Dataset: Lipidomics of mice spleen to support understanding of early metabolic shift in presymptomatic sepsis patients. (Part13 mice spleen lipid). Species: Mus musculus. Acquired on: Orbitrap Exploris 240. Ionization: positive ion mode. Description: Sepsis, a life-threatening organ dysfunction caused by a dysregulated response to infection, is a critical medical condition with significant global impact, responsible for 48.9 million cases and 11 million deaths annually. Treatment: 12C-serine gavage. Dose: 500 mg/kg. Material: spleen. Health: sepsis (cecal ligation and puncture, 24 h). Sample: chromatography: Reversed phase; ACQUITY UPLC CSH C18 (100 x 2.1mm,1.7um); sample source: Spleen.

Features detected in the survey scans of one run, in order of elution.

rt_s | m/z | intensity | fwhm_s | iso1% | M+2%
182 | 367.227 | 1.9e6 | 3 | - | -
182 | 765.161 | 1.6e6 | 5 | 76 | -
182 | 443.268 | 1.3e6 | 3 | - | -
182 | 598.116 | 1.1e6 | 3 | - | -
182 | 580.105 | 9.8e5 | 3 | - | -
182 | 763.567 | 9.7e5 | 3 | - | -
182 | 581.104 | 7.0e5 | 3 | - | -
182 | 300.144 | 5.7e5 | 8 | - | -
182 | 747.592 | 4.0e6 | 3 | 40 | -
182 | 588.418 | 2.7e6 | 3 | 42 | -
182 | 515.329 | 2.4e6 | 3 | 34 | -
182 | 597.117 | 1.6e6 | 3 | - | -
182 | 642.175 | 1.1e6 | 5 | - | -
182 | 704.193 | 7.2e5 | 4 | - | -
183 | 579.106 | 1.6e6 | 4 | - | -
183 | 705.195 | 6.0e5 | 3 | - | -
183 | 371.241 | 5.4e5 | 3 | - | -
184 | 659.482 | 5.0e5 | 4 | - | -
184 | 224.128 | 8.4e5 | 7 | - | -
185 | 778.212 | 1.1e6 | 5 | 56 | -
185 | 637.467 | 7.4e5 | 4 | 50 | -
186 | 688.162 | 4.5e6 | 5 | 63 | 48
186 | 671.135 | 3.3e6 | 4 | 67 | 47
186 | 744.224 | 9.2e5 | 3 | 60 | -
186 | 582.207 | 7.6e5 | 7 | - | -
186 | 653.125 | 1.1e6 | 5 | 47 | 49
186 | 559.131 | 6.1e5 | 3 | 46 | 29
186 | 575.105 | 4.5e5 | 3 | - | -
187 | 820.222 | 1.1e6 | 3 | 59 | -
187 | 792.191 | 7.7e5 | 3 | 68 | -
187 | 319.263 | 5.1e5 | 5 | - | -
188 | 764.159 | 5.2e6 | 3 | 73 | 67
188 | 729.121 | 9.7e5 | 3 | 69 | 60
188 | 511.257 | 9.5e5 | 3 | - | -
188 | 994.491 | 5.5e5 | 2 | 76 | -
188 | 615.456 | 4.9e5 | 3 | 47 | -
188 | 371.240 | 7.7e5 | 7 | - | -
189 | 746.595 | 2.7e6 | 6 | - | -
189 | 741.582 | 1.4e6 | 4 | 59 | 15
189 | 427.291 | 6.5e5 | 5 | 35 | -
189 | 768.577 | 6.4e5 | 4 | - | -
189 | 825.533 | 4.9e5 | 4 | - | -
189 | 370.368 | 4.6e5 | 3 | - | -
190 | 557.443 | 6.6e6 | 3 | 74 | -
190 | 739.606 | 5.8e6 | 4 | 46 | -
190 | 763.566 | 3.3e6 | 5 | 44 | 14
190 | 741.641 | 3.3e6 | 5 | - | -
190 | 736.597 | 2.9e6 | 3 | 76 | -
190 | 769.574 | 2.9e6 | 4 | 50 | 11
190 | 359.316 | 2.8e6 | 5 | 24 | -
190 | 341.305 | 2.8e6 | 4 | 22 | -
190 | 770.535 | 2.2e6 | 4 | 58 | 18
190 | 791.548 | 2.0e6 | 4 | 35 | 37
190 | 818.566 | 1.6e6 | 3 | 61 | -
190 | 397.272 | 1.5e6 | 4 | 22 | -
190 | 840.158 | 1.4e6 | 4 | 80 | 56
190 | 464.162 | 1.0e6 | 5 | 44 | -
190 | 1121.866 | 8.2e5 | 3 | 64 | -
190 | 785.599 | 7.6e5 | 4 | 70 | 39
190 | 762.569 | 7.2e5 | 4 | - | -
190 | 853.538 | 6.6e5 | 5 | 65 | -
190 | 376.342 | 4.6e5 | 4 | - | -
190 | 443.268 | 3.7e6 | 6 | 25 | -
190 | 760.647 | 6.9e5 | 5 | 54 | -
191 | 690.139 | 6.5e6 | 3 | 69 | 52
191 | 373.081 | 1.4e6 | 6 | 32 | 14
191 | 448.100 | 1.1e6 | 3 | - | -
191 | 503.328 | 5.3e5 | 4 | - | -
192 | 431.068 | 1.7e6 | 3 | - | -
192 | 357.049 | 1.2e6 | 5 | 32 | 18
192 | 706.171 | 1.1e6 | 3 | 53 | 53
192 | 784.684 | 5.2e5 | 4 | - | -
192 | 642.174 | 3.0e6 | 3 | 53 | 44
192 | 597.116 | 2.7e6 | 4 | 56 | 41
192 | 658.226 | 2.0e6 | 3 | 46 | -
192 | 770.668 | 1.6e6 | 2 | 45 | -
192 | 579.106 | 1.6e6 | 7 | 54 | 43
192 | 798.700 | 1.1e6 | 4 | - | -
192 | 336.326 | 9.2e5 | 3 | - | -
192 | 718.172 | 7.5e5 | 2 | - | -
193 | 594.158 | 4.1e6 | 5 | - | -
193 | 595.158 | 3.1e6 | 4 | - | -
193 | 656.191 | 1.1e6 | 5 | - | -
193 | 772.463 | 6.8e5 | 5 | - | -
193 | 716.400 | 5.3e5 | 5 | - | -
194 | 203.086 | 1.5e6 | 6 | - | -
194 | 341.018 | 7.0e5 | 5 | - | -
194 | 564.251 | 3.0e6 | 3 | 49 | 27
194 | 359.029 | 2.4e6 | 4 | 20 | -
194 | 543.133 | 1.3e6 | 3 | 49 | -
194 | 536.220 | 8.8e5 | 4 | - | -
194 | 281.053 | 8.5e5 | 6 | - | -
194 | 527.159 | 6.5e5 | 3 | - | -
194 | 207.035 | 4.5e5 | 3 | - | -
195 | 658.203 | 4.2e6 | 3 | 62 | 49
195 | 635.128 | 3.3e6 | 4 | 49 | 38
195 | 686.235 | 3.0e6 | 3 | 39 | 30
195 | 672.218 | 2.1e6 | 3 | 63 | 33
195 | 523.096 | 2.0e6 | 3 | 39 | 27
195 | 651.102 | 1.6e6 | 3 | - | -
195 | 652.104 | 1.1e6 | 3 | - | -
195 | 462.147 | 6.7e5 | 5 | - | -
195 | 549.416 | 6.3e5 | 4 | 62 | -
195 | 403.278 | 5.3e5 | 5 | - | -
195 | 537.149 | 3.7e6 | 5 | 48 | 34
195 | 464.374 | 1.7e6 | 3 | 39 | -
195 | 595.134 | 1.7e6 | 3 | - | -
195 | 596.136 | 1.4e6 | 3 | - | -
195 | 324.363 | 7.2e5 | 3 | - | -
195 | 413.266 | 7.1e5 | 4 | - | -
196 | 415.037 | 3.5e6 | 4 | 30 | 19
196 | 391.284 | 2.7e6 | 3 | 22 | -
196 | 621.101 | 8.2e5 | 4 | - | -
196 | 579.197 | 5.8e5 | 3 | - | -
196 | 436.342 | 5.6e5 | 4 | - | -
197 | 582.207 | 3.7e6 | 5 | 43 | 34
197 | 559.131 | 2.7e6 | 5 | 57 | 32
197 | 575.105 | 2.4e6 | 5 | 58 | 41
197 | 431.068 | 2.1e6 | 5 | 34 | 20
197 | 976.533 | 8.8e5 | 3 | 58 | -
197 | 536.165 | 7.2e5 | 7 | - | -
197 | 511.097 | 5.3e5 | 3 | - | -
197 | 283.030 | 4.6e5 | 3 | - | -
197 | 596.223 | 2.0e6 | 7 | 53 | 33
197 | 505.086 | 1.9e6 | 4 | - | -
197 | 506.086 | 1.1e6 | 3 | - | -
197 | 642.210 | 7.9e5 | 3 | - | -
197 | 489.055 | 7.9e5 | 4 | 28 | 24
197 | 552.161 | 7.9e5 | 3 | 56 | -
197 | 834.275 | 6.9e5 | 7 | 70 | -
197 | 643.210 | 6.2e5 | 3 | 36 | -
197 | 806.244 | 4.4e5 | 4 | - | -
198 | 521.118 | 6.3e6 | 4 | 50 | 35
198 | 656.226 | 6.3e6 | 6 | 59 | 37
198 | 764.159 | 1.8e6 | 4 | 78 | 53
198 | 649.124 | 1.3e6 | 6 | - | -
198 | 633.150 | 1.3e6 | 5 | 65 | -
198 | 684.257 | 1.2e6 | 6 | 53 | 32
198 | 614.168 | 1.0e6 | 4 | 28 | -
198 | 672.243 | 9.6e5 | 7 | 50 | -
198 | 650.124 | 9.3e5 | 5 | - | -
198 | 651.123 | 8.0e5 | 4 | - | -
198 | 241.074 | 4.9e5 | 3 | - | -
199 | 688.162 | 3.2e6 | 6 | 64 | 44
199 | 633.192 | 5.7e5 | 7 | - | -
199 | 671.135 | 5.6e5 | 4 | 49 | 51
200 | 371.316 | 2.8e6 | 3 | 24 | -
200 | 393.298 | 9.9e5 | 3 | 26 | -
200 | 444.405 | 7.2e5 | 3 | 28 | -
200 | 416.374 | 5.5e5 | 4 | 32 | -
201 | 840.157 | 1.9e6 | 4 | 82 | 67
201 | 896.220 | 1.1e6 | 4 | 82 | 77
201 | 868.188 | 6.4e5 | 4 | 66 | 53
201 | 593.158 | 6.1e6 | 4 | 55 | 40
201 | 690.138 | 1.5e6 | 3 | 63 | 51
202 | 838.178 | 4.5e5 | 10 | 84 | -
203 | 588.447 | 1.3e6 | 3 | 33 | -
203 | 644.511 | 8.6e5 | 3 | 43 | -
203 | 593.403 | 7.2e5 | 3 | 35 | -
204 | 778.212 | 4.5e6 | 5 | 67 | 60
204 | 524.130 | 2.6e6 | 4 | 42 | 31
204 | 452.446 | 1.3e6 | 5 | 35 | -
204 | 613.145 | 8.3e5 | 3 | - | -
204 | 508.103 | 6.0e5 | 4 | - | -
204 | 806.243 | 5.1e5 | 5 | 79 | -
205 | 707.593 | 4.8e5 | 3 | - | -
206 | 506.209 | 1.7e6 | 3 | 49 | 25
206 | 221.084 | 1.4e6 | 4 | - | -
206 | 499.107 | 1.3e6 | 3 | 50 | 44
206 | 483.134 | 5.5e5 | 3 | - | -
206 | 340.285 | 5.4e5 | 3 | 50 | -
207 | 299.062 | 5.7e6 | 5 | - | -
207 | 670.242 | 4.2e6 | 5 | 63 | -
207 | 461.151 | 3.3e6 | 4 | 39 | 24
207 | 684.257 | 2.5e6 | 4 | 59 | -
207 | 298.082 | 2.5e6 | 4 | - | -
207 | 649.124 | 2.1e6 | 3 | 52 | -
207 | 281.051 | 2.0e6 | 4 | 19 | 12
207 | 482.173 | 1.7e6 | 4 | 23 | -
207 | 299.078 | 1.5e6 | 4 | 13 | -
207 | 239.095 | 1.4e6 | 3 | - | -
207 | 634.148 | 1.2e6 | 3 | - | -
207 | 300.061 | 1.2e6 | 5 | - | -
207 | 375.095 | 8.0e5 | 4 | - | -
207 | 301.058 | 7.6e5 | 4 | - | -
207 | 611.168 | 4.0e6 | 4 | - | -
207 | 202.078 | 3.9e6 | 4 | 16 | -
207 | 429.089 | 2.8e6 | 4 | 34 | 20
207 | 612.167 | 2.6e6 | 4 | 52 | -
207 | 503.107 | 1.9e6 | 3 | 39 | 31
207 | 697.099 | 7.2e5 | 4 | 56 | 49
207 | 448.100 | 5.2e5 | 4 | - | -
208 | 523.096 | 2.7e6 | 3 | 50 | 31
208 | 563.074 | 1.3e6 | 3 | 58 | 38
208 | 579.105 | 1.3e6 | 4 | 55 | 33
208 | 656.191 | 1.0e6 | 3 | - | -
208 | 203.086 | 8.7e5 | 4 | - | -
208 | 475.003 | 8.7e5 | 3 | 38 | 35
208 | 657.191 | 8.1e5 | 3 | - | -
208 | 566.176 | 4.6e5 | 4 | - | -
209 | 651.102 | 6.4e6 | 3 | 57 | 47
209 | 672.219 | 6.1e6 | 3 | 58 | 43
209 | 686.234 | 3.2e6 | 5 | 53 | 36
209 | 640.231 | 1.5e6 | 4 | 57 | 29
209 | 644.189 | 6.5e5 | 3 | 55 | 48
209 | 756.505 | 5.5e5 | 3 | - | -
210 | 689.162 | 9.5e5 | 5 | 67 | 25
210 | 671.135 | 9.1e5 | 4 | 69 | 47
210 | 716.193 | 6.8e5 | 4 | 68 | -
211 | 512.467 | 8.5e5 | 5 | 35 | -
211 | 653.128 | 6.9e5 | 3 | - | -
211 | 558.406 | 6.6e5 | 4 | 36 | -
211 | 654.127 | 4.7e5 | 5 | - | -
212 | 690.139 | 3.5e6 | 3 | 63 | 52
212 | 746.203 | 6.6e5 | 3 | 58 | -
212 | 718.169 | 5.7e5 | 3 | 57 | 49
213 | 702.214 | 7.3e5 | 2 | 64 | -
214 | 546.407 | 3.6e6 | 4 | 33 | -
214 | 473.318 | 1.7e6 | 4 | 43 | -
214 | 840.161 | 4.9e5 | 3 | - | -
214 | 518.375 | 4.8e5 | 3 | - | -
214 | 896.221 | 4.6e5 | 5 | - | -
214 | 281.052 | 2.1e6 | 5 | 20 | 15
214 | 368.425 | 1.8e6 | 4 | 39 | -
214 | 631.194 | 1.8e6 | 12 | - | -
214 | 584.452 | 1.3e6 | 4 | 36 | -
214 | 595.157 | 8.0e5 | 4 | - | -
214 | 640.230 | 5.6e5 | 4 | - | -
214 | 589.346 | 5.0e5 | 7 | 45 | -
214 | 489.055 | 4.5e5 | 4 | - | -
215 | 580.192 | 5.0e6 | 4 | 50 | 28
215 | 223.064 | 4.8e6 | 5 | - | -
215 | 297.082 | 4.0e6 | 5 | - | -
215 | 559.074 | 3.3e6 | 4 | - | -
215 | 503.107 | 3.3e6 | 4 | 48 | 26
215 | 300.061 | 2.1e6 | 4 | - | -
215 | 560.075 | 2.0e6 | 3 | - | -
215 | 225.043 | 1.8e6 | 3 | - | -
215 | 561.072 | 1.3e6 | 3 | 44 | -
215 | 301.058 | 1.3e6 | 4 | - | -
215 | 388.394 | 1.3e6 | 41 | - | -
215 | 543.101 | 8.6e5 | 4 | 50 | 45
215 | 803.141 | 7.9e5 | 3 | 71 | -
215 | 225.061 | 7.7e5 | 3 | - | -
215 | 505.086 | 7.7e5 | 5 | 44 | 40
215 | 298.082 | 7.2e5 | 5 | - | -
215 | 203.086 | 6.8e5 | 4 | - | -
215 | 224.063 | 6.0e5 | 5 | - | -
215 | 227.022 | 5.6e5 | 4 | - | -
215 | 248.059 | 5.4e5 | 3 | - | -
215 | 658.226 | 5.1e5 | 5 | - | -
215 | 565.161 | 4.5e5 | 3 | - | -
216 | 202.078 | 3.6e6 | 5 | 11 | -
216 | 688.198 | 1.4e6 | 4 | - | -
216 | 838.178 | 1.2e6 | 4 | 68 | -
216 | 689.199 | 1.1e6 | 4 | - | -
216 | 552.160 | 1.0e6 | 5 | 52 | -
216 | 690.197 | 8.2e5 | 3 | 39 | -
216 | 564.160 | 6.6e5 | 4 | - | -
216 | 852.231 | 8.1e5 | 4 | 81 | 77
218 | 478.178 | 4.3e6 | 4 | 44 | 27
218 | 355.070 | 3.8e6 | 4 | 31 | 17
218 | 499.107 | 8.8e5 | 4 | 40 | -
218 | 483.133 | 5.3e5 | 4 | - | -
218 | 723.588 | 6.3e6 | 4 | 50 | 11
218 | 362.298 | 3.4e6 | 4 | 54 | -
218 | 688.162 | 3.2e6 | 6 | 64 | 44
219 | 694.417 | 7.8e5 | 4 | 50 | -
220 | 716.193 | 5.4e5 | 5 | 55 | 51
220 | 562.402 | 1.2e6 | 4 | 38 | -
220 | 489.313 | 5.7e5 | 3 | 35 | -
220 | 614.179 | 4.9e5 | 5 | 51 | 38
221 | 224.128 | 8.1e5 | 32 | - | -
222 | 504.360 | 5.6e6 | 3 | 31 | -
222 | 518.376 | 3.6e6 | 3 | 33 | -
222 | 481.284 | 1.9e6 | 3 | 33 | -
222 | 762.180 | 1.9e6 | 5 | 72 | 53
222 | 497.258 | 1.3e6 | 3 | - | -
222 | 745.154 | 6.3e5 | 4 | - | -
224 | 652.146 | 6.2e6 | 3 | - | -
224 | 268.978 | 6.0e6 | 5 | - | -
224 | 735.242 | 3.2e6 | 7 | - | -
225 | 651.146 | 4.9e6 | 5 | - | -
225 | 653.146 | 4.2e6 | 4 | - | -
225 | 227.022 | 3.5e6 | 6 | - | -
225 | 227.450 | 3.4e6 | 6 | - | -
225 | 341.018 | 3.1e6 | 4 | - | -
225 | 248.059 | 2.9e6 | 5 | - | -
226 | 743.240 | 7.0e6 | 5 | - | -
226 | 729.225 | 6.1e6 | 5 | - | -
226 | 281.051 | 5.7e6 | 4 | - | -
226 | 224.063 | 5.5e6 | 5 | - | -
226 | 225.061 | 3.5e6 | 4 | - | -
226 | 308.025 | 3.3e6 | 3 | - | -
226 | 704.109 | 4.7e6 | 5 | - | -
227 | 716.229 | 3.6e6 | 11 | - | -
228 | 635.149 | 1.9e6 | 3 | - | -
229 | 633.151 | 3.7e6 | 3 | - | -
229 | 649.123 | 2.9e6 | 3 | 54 | -
229 | 388.394 | 1.4e6 | 22 | - | -
230 | 656.227 | 4.9e6 | 3 | 51 | 36
230 | 670.241 | 2.3e6 | 38 | - | -
230 | 538.145 | 7.0e5 | 10 | - | -
230 | 572.422 | 3.9e6 | 6 | 47 | -
230 | 852.233 | 9.9e5 | 4 | 85 | 92
231 | 499.333 | 1.6e6 | 5 | 20 | -
231 | 360.029 | 5.2e5 | 3 | - | -
232 | 354.409 | 1.8e6 | 5 | - | -
232 | 613.165 | 7.6e5 | 5 | 49 | -
233 | 669.153 | 2.4e6 | 4 | - | -
233 | 554.176 | 1.6e6 | 34 | 50 | -
233 | 671.153 | 1.3e6 | 4 | 41 | -
233 | 762.258 | 6.9e5 | 3 | 55 | -
233 | 709.147 | 1.9e6 | 3 | 56 | 52
233 | 670.156 | 1.8e6 | 3 | - | -
233 | 492.194 | 5.9e5 | 4 | - | -
233 | 653.124 | 4.9e5 | 11 | - | -
235 | 556.174 | 6.6e5 | 30 | - | -
236 | 360.324 | 1.9e6 | 4 | 22 | -
236 | 860.544 | 1.2e6 | 4 | 67 | -
236 | 560.423 | 6.9e5 | 4 | 38 | -
236 | 422.294 | 6.6e5 | 4 | - | -
236 | 761.276 | 5.4e5 | 4 | - | -
237 | 340.394 | 3.3e6 | 5 | 30 | -
237 | 744.224 | 2.7e6 | 5 | 65 | 47
237 | 716.193 | 1.4e6 | 5 | 61 | 38
240 | 595.134 | 4.6e5 | 3 | - | -
241 | 612.164 | 1.3e6 | 12 | - | -
241 | 613.165 | 8.7e5 | 7 | 53 | 22
242 | 593.158 | 3.7e6 | 4 | 55 | 39
242 | 780.191 | 1.6e6 | 4 | 70 | 59
242 | 836.254 | 1.3e6 | 3 | 75 | 64
242 | 611.168 | 8.0e5 | 5 | - | -
242 | 808.222 | 7.1e5 | 4 | 60 | 53
242 | 419.316 | 7.1e5 | 10 | - | -
242 | 579.105 | 6.2e5 | 4 | 42 | -
243 | 760.254 | 6.9e6 | 5 | 69 | 52
243 | 709.148 | 5.2e6 | 5 | 61 | 49
243 | 746.238 | 4.8e6 | 5 | 68 | 49
243 | 586.439 | 2.4e6 | 4 | 36 | -
243 | 513.349 | 1.6e6 | 4 | 28 | -
243 | 764.181 | 1.0e6 | 8 | 48 | 27
243 | 597.115 | 9.8e5 | 3 | 56 | 35
243 | 805.120 | 9.6e5 | 5 | 77 | 58
243 | 840.157 | 7.8e5 | 3 | 69 | 65
243 | 864.194 | 6.7e5 | 4 | 72 | 61
243 | 730.209 | 5.7e5 | 5 | - | -
243 | 896.219 | 5.2e5 | 3 | 85 | 75
243 | 878.210 | 4.8e5 | 5 | - | -
243 | 711.201 | 4.8e5 | 4 | 68 | 63
243 | 731.209 | 4.7e5 | 8 | - | -
243 | 725.121 | 2.4e6 | 5 | 62 | 47
243 | 850.179 | 1.1e6 | 5 | 80 | 65
243 | 572.422 | 4.6e5 | 4 | 44 | -
244 | 836.544 | 1.9e6 | 5 | 49 | 14
244 | 429.089 | 1.7e6 | 6 | 40 | 19
245 | 447.099 | 5.7e5 | 5 | 36 | -
245 | 656.226 | 2.7e6 | 4 | 52 | 32
245 | 880.261 | 8.3e5 | 3 | 81 | 69
245 | 908.293 | 7.4e5 | 7 | 78 | 64
245 | 566.212 | 4.8e5 | 4 | - | -
245 | 398.399 | 4.6e5 | 5 | - | -
246 | 852.230 | 6.7e6 | 5 | 86 | 69
246 | 470.420 | 1.8e6 | 5 | 26 | -
246 | 492.404 | 1.1e6 | 6 | 30 | -
246 | 543.510 | 7.2e5 | 4 | 35 | -
246 | 664.286 | 7.0e5 | 4 | 56 | 46
246 | 356.070 | 6.7e5 | 9 | - | -
247 | 706.211 | 6.0e6 | 6 | 35 | 12
247 | 707.169 | 3.9e6 | 4 | 63 | 37
247 | 685.186 | 3.5e6 | 5 | 69 | 56
247 | 577.127 | 3.2e6 | 4 | 52 | 32
247 | 489.055 | 2.3e6 | 4 | - | -
247 | 490.056 | 1.2e6 | 6 | - | -
247 | 684.202 | 7.3e5 | 4 | - | -
248 | 723.143 | 3.3e6 | 5 | 69 | 50
248 | 338.342 | 3.3e6 | 5 | 24 | -
248 | 746.261 | 1.4e6 | 4 | - | -
248 | 491.053 | 7.4e5 | 4 | - | -
248 | 717.231 | 7.3e5 | 3 | - | -
248 | 360.362 | 6.3e5 | 22 | - | -
248 | 355.070 | 2.5e6 | 8 | - | -
248 | 716.228 | 9.5e5 | 4 | - | -
248 | 312.326 | 8.4e5 | 3 | - | -
249 | 598.285 | 1.9e6 | 4 | - | -
249 | 209.102 | 1.8e6 | 4 | - | -
249 | 610.239 | 1.5e6 | 4 | 43 | -
249 | 536.165 | 1.4e6 | 5 | - | -
249 | 764.165 | 1.0e6 | 3 | 78 | 62
249 | 820.221 | 8.8e5 | 3 | - | -
249 | 580.195 | 6.4e5 | 5 | - | -
250 | 638.270 | 6.1e6 | 5 | 41 | 34
250 | 299.062 | 6.0e6 | 5 | - | -
250 | 203.086 | 2.0e6 | 5 | - | -
250 | 618.154 | 1.5e6 | 4 | - | -
250 | 281.053 | 1.4e6 | 5 | - | -
250 | 300.061 | 1.3e6 | 4 | - | -
250 | 581.198 | 1.2e6 | 4 | - | -
250 | 652.285 | 1.1e6 | 4 | 44 | -
250 | 601.180 | 1.0e6 | 4 | 57 | -
